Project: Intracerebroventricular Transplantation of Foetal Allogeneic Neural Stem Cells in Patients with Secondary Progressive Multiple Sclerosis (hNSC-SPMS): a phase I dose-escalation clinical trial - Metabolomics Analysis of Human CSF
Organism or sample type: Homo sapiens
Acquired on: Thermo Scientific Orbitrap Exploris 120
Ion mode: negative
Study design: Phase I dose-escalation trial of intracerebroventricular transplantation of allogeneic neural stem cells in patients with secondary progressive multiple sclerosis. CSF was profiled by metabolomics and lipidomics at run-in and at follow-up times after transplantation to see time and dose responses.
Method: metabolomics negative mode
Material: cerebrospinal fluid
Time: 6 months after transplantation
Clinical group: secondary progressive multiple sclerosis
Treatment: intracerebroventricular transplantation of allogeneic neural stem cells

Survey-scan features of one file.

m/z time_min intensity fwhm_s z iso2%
244.9058 0.86 1.5e5 4 - -
246.8980 0.86 1.3e5 4 - -
220.9187 0.86 1.2e5 3 - -
540.8298 0.86 7.8e4 3 - -
222.9368 0.87 4.7e5 6 - -
180.9262 0.87 3.2e5 5 - -
344.9323 0.87 1.9e5 4 - -
140.9782 0.87 1.3e5 5 - -
224.9338 0.87 1.7e5 5 - -
94.9251 0.87 1.4e5 14 - -
156.9650 0.87 1.3e5 6 - -
122.9676 0.87 2.1e5 5 - -
182.9232 0.87 9.7e4 5 - -
184.9680 0.87 7.8e4 4 - -
92.9280 0.88 2.3e5 18 - -
148.0438 0.88 7.3e4 3 - -
74.9619 0.88 2.2e5 10 - -
180.0666 0.89 1.3e6 1 - -
151.0262 0.89 4.1e5 1 - -
96.9697 0.89 2.0e5 14 - -
262.0697 0.89 1.5e5 1 - -
202.0486 0.89 9.5e4 1 - -
131.0714 0.90 7.8e5 1 1 -
135.0313 0.90 1.6e5 1 - -
325.0654 0.90 9.6e4 1 - -
243.0622 0.90 1.0e6 1 1 -
279.0390 0.90 4.0e5 1 1 27
241.0121 0.90 1.0e5 2 - -
212.0904 0.91 5.7e5 2 1 -
170.0799 0.91 2.8e5 2 - -
252.0829 0.91 1.4e5 2 - -
188.0460 0.91 1.2e5 2 - -
198.0747 0.91 8.7e4 2 - -
101.0608 0.91 9.2e4 40 - -
181.0540 0.92 6.8e4 3 - -
121.0295 0.93 6.7e4 16 - -
93.0207 0.94 1.4e5 11 - -
134.8947 0.96 6.4e5 19 - -
193.9631 0.96 1.1e5 22 - -
136.8917 0.96 2.3e5 17 - -
135.8948 0.96 8.4e4 14 - -
194.9059 0.97 3.2e5 16 - -
203.0231 0.97 1.6e5 3 - -
98.0248 1.01 1.7e5 1 - -
91.0221 1.01 1.7e5 8 - -
267.0735 1.03 9.4e4 2 - -
203.0822 1.05 2.9e5 7 - -
177.9682 1.06 1.5e5 7 - -
93.0207 1.06 1.3e5 10 - -
129.0558 1.07 7.8e5 8 1 -
94.9251 1.07 1.4e5 10 - -
117.9287 1.09 1.4e5 22 - -
230.0128 1.09 7.7e4 3 - -
211.9292 1.09 6.6e4 24 - -
96.9601 1.11 1.8e5 19 - -
91.0221 1.11 1.5e5 18 - -
98.0248 1.13 1.9e5 13 - -
97.0408 1.13 9.3e4 19 - -
92.9281 1.15 1.7e5 15 - -
365.1354 1.15 6.8e4 9 - -
94.9806 1.16 1.3e5 2 - -
93.0207 1.18 1.3e5 6 - -
165.0751 1.19 1.3e5 14 - -
246.0748 1.19 8.0e4 13 1 -
96.9601 1.20 1.8e5 2 - -
164.0718 1.20 1.2e6 14 - -
126.9051 1.20 8.6e4 24 - -
94.9251 1.23 1.1e5 29 - -
103.0401 1.23 2.5e5 23 - -
96.9601 1.24 1.8e5 5 - -
68.0142 1.24 1.8e5 50 - -
177.9682 1.25 2.0e5 19 - -
172.9942 1.25 1.3e5 3 - -
83.0251 1.26 5.2e5 54 - -
98.0248 1.26 2.2e5 4 - -
97.0408 1.26 9.4e4 17 - -
202.9874 1.28 1.8e5 16 - -
115.0513 1.30 1.2e5 32 - -
98.0248 1.31 2.0e5 5 - -
117.9287 1.31 1.8e5 9 - -
113.0357 1.31 7.2e4 59 - -
161.0126 1.31 7.3e4 24 - -
172.9942 1.32 1.8e5 2 - -
117.0044 1.32 6.7e4 23 - -
343.0372 1.33 1.2e5 32 1 -
172.9942 1.34 1.8e5 1 - -
176.9811 1.34 1.4e5 18 - -
203.0231 1.35 1.1e6 35 - -
203.0295 1.35 1.7e5 35 - -
241.0180 1.35 7.6e4 24 - -
334.9770 1.36 7.4e4 32 - -
301.0267 1.37 1.7e5 31 1 -
157.1234 1.37 1.1e5 47 1 -
287.0110 1.37 9.9e4 24 - -
204.0264 1.37 8.2e4 33 - -
86.0248 1.37 1.1e5 56 - -
184.0102 1.39 1.0e5 32 - -
160.0158 1.39 6.7e4 26 - -
96.9601 1.40 1.9e5 9 - -
202.0289 1.40 3.9e5 35 - -
